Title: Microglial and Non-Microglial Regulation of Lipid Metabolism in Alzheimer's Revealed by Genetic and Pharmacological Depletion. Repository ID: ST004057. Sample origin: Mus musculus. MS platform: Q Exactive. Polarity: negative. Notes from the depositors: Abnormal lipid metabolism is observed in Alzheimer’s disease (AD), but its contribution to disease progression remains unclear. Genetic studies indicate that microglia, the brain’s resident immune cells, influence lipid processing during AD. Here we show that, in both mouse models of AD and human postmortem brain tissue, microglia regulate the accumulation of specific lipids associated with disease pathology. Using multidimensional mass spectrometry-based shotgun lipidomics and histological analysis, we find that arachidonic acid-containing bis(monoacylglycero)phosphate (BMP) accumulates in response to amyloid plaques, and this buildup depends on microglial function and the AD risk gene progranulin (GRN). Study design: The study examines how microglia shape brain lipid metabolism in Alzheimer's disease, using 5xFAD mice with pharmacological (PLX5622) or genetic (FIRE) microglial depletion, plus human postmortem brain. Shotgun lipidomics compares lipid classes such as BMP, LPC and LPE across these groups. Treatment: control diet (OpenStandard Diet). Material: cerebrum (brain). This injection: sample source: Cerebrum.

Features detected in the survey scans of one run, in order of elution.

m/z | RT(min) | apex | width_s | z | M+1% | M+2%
579.258 | 2.95 | 1.2e4 | 23 | - | - | -
618.404 | 2.95 | 1.1e4 | 57 | - | - | -
864.647 | 2.95 | 1.1e4 | 17 | - | - | -
863.608 | 2.95 | 1.1e4 | 8 | - | - | -
818.951 | 2.95 | 1.0e4 | 34 | - | - | -
746.486 | 2.95 | 1.0e4 | 23 | - | - | -
860.432 | 2.95 | 9.0e3 | 8 | - | - | -
643.552 | 2.95 | 8.4e3 | 19 | - | - | -
862.977 | 2.95 | 7.5e3 | 3 | - | - | -
943.424 | 2.96 | 1.1e4 | 8 | - | - | -
647.429 | 2.96 | 9.6e3 | 35 | - | - | -
744.951 | 2.96 | 8.7e3 | 10 | - | - | -
553.184 | 2.96 | 8.7e3 | 13 | - | - | -
823.531 | 2.96 | 8.6e3 | 7 | - | - | -
706.938 | 2.96 | 7.3e3 | 5 | - | - | -
650.941 | 2.97 | 1.5e4 | 8 | - | - | -
666.341 | 2.97 | 1.0e4 | 4 | - | - | -
669.344 | 2.97 | 9.2e3 | 8 | - | - | -
660.551 | 2.97 | 7.6e3 | 7 | - | - | -
761.993 | 2.97 | 1.3e4 | 12 | - | - | -
651.385 | 2.97 | 1.0e4 | 5 | - | - | -
920.940 | 2.97 | 9.0e3 | 7 | - | - | -
818.485 | 2.97 | 8.9e3 | 7 | - | - | -
785.550 | 2.97 | 8.5e3 | 4 | - | - | -
806.588 | 2.97 | 8.0e3 | 7 | - | - | -
560.958 | 2.97 | 7.1e3 | 4 | - | - | -
819.530 | 2.98 | 1.5e4 | 34 | - | - | -
748.985 | 2.98 | 1.4e4 | 10 | - | - | -
959.922 | 2.98 | 1.4e4 | 29 | - | - | -
780.528 | 2.98 | 1.2e4 | 17 | - | - | -
808.509 | 2.98 | 1.1e4 | 18 | - | - | -
707.449 | 2.98 | 9.5e3 | 5 | - | - | -
847.641 | 2.98 | 9.2e3 | 36 | - | - | -
573.106 | 2.98 | 9.1e3 | 2 | - | - | -
844.943 | 2.98 | 7.9e3 | 10 | - | - | -
862.632 | 2.98 | 7.9e3 | 5 | - | - | -
886.939 | 2.99 | 1.9e4 | 14 | - | - | -
786.945 | 2.99 | 1.5e4 | 11 | - | - | -
760.439 | 2.99 | 1.5e4 | 38 | - | - | -
907.924 | 2.99 | 1.5e4 | 3 | - | - | -
759.432 | 2.99 | 1.3e4 | 18 | - | - | -
806.528 | 2.99 | 1.2e4 | 19 | - | - | -
558.330 | 2.99 | 1.2e4 | 37 | - | - | -
957.921 | 2.99 | 1.2e4 | 20 | - | - | -
613.090 | 2.99 | 1.1e4 | 17 | - | - | -
726.498 | 2.99 | 1.0e4 | 7 | - | - | -
760.985 | 2.99 | 9.9e3 | 8 | - | - | -
750.933 | 2.99 | 9.5e3 | 5 | - | - | -
728.902 | 2.99 | 9.4e3 | 18 | - | - | -
773.551 | 2.99 | 8.8e3 | 10 | - | - | -
634.335 | 2.99 | 8.8e3 | 13 | - | - | -
964.865 | 2.99 | 8.7e3 | 12 | - | - | -
641.946 | 3.00 | 2.3e4 | 7 | - | - | -
736.948 | 3.00 | 1.7e4 | 28 | - | - | -
610.955 | 3.00 | 1.1e4 | 28 | - | - | -
800.929 | 3.00 | 1.0e4 | 8 | - | - | -
710.444 | 3.01 | 1.7e4 | 5 | - | - | -
636.954 | 3.01 | 1.1e4 | 28 | - | - | -
860.432 | 3.01 | 1.0e4 | 4 | - | - | -
743.540 | 3.01 | 1.0e4 | 17 | - | - | -
893.426 | 3.02 | 1.2e4 | 6 | - | - | -
740.382 | 3.02 | 9.8e3 | 6 | - | - | -
806.930 | 3.02 | 7.8e3 | 9 | - | - | -
843.528 | 3.03 | 9.7e3 | 16 | - | - | -
894.941 | 3.03 | 9.5e3 | 25 | - | - | -
814.557 | 3.03 | 9.0e3 | 3 | - | - | -
654.961 | 3.03 | 8.2e3 | 3 | - | - | -
821.562 | 3.04 | 1.1e4 | 25 | - | - | -
942.419 | 3.05 | 9.1e3 | 3 | - | - | -
663.424 | 3.05 | 7.7e3 | 3 | - | - | -
736.985 | 3.06 | 1.2e4 | 44 | - | - | -
993.924 | 3.06 | 9.0e3 | 15 | - | - | -
943.800 | 3.06 | 8.9e3 | 28 | - | - | -
729.560 | 3.06 | 8.0e3 | 4 | - | - | -
774.934 | 3.07 | 1.3e4 | 31 | - | - | -
767.935 | 3.07 | 1.1e4 | 4 | - | - | -
893.534 | 3.08 | 1.2e4 | 53 | - | - | -
725.451 | 3.08 | 9.9e3 | 19 | - | - | -
791.937 | 3.09 | 1.5e4 | 18 | - | - | -
674.944 | 3.09 | 1.0e4 | 13 | - | - | -
644.957 | 3.09 | 7.1e3 | 5 | - | - | -
553.274 | 3.09 | 6.8e3 | 4 | - | - | -
727.506 | 3.10 | 1.1e4 | 17 | - | - | -
804.935 | 3.10 | 9.5e3 | 12 | - | - | -
724.985 | 3.10 | 8.0e3 | 11 | 2 | 93 | -
799.485 | 3.11 | 8.8e3 | 9 | - | - | -
762.346 | 3.11 | 6.5e3 | 14 | - | - | -
575.372 | 3.11 | 9.8e3 | 57 | - | - | -
892.946 | 3.11 | 8.6e3 | 8 | - | - | -
748.482 | 3.12 | 1.3e4 | 10 | - | - | -
767.517 | 3.12 | 1.0e4 | 10 | - | - | -
760.985 | 3.12 | 9.6e3 | 2 | - | - | -
864.566 | 3.12 | 8.7e3 | 10 | - | - | -
785.550 | 3.12 | 8.2e3 | 3 | - | - | -
988.926 | 3.12 | 7.5e3 | 5 | - | - | -
818.485 | 3.12 | 6.8e3 | 4 | - | - | -
745.555 | 3.12 | 6.1e3 | 3 | - | - | -
796.558 | 3.13 | 1.5e4 | 13 | - | - | -
852.572 | 3.13 | 1.1e4 | 19 | - | - | -
593.284 | 3.13 | 1.0e4 | 26 | - | - | -
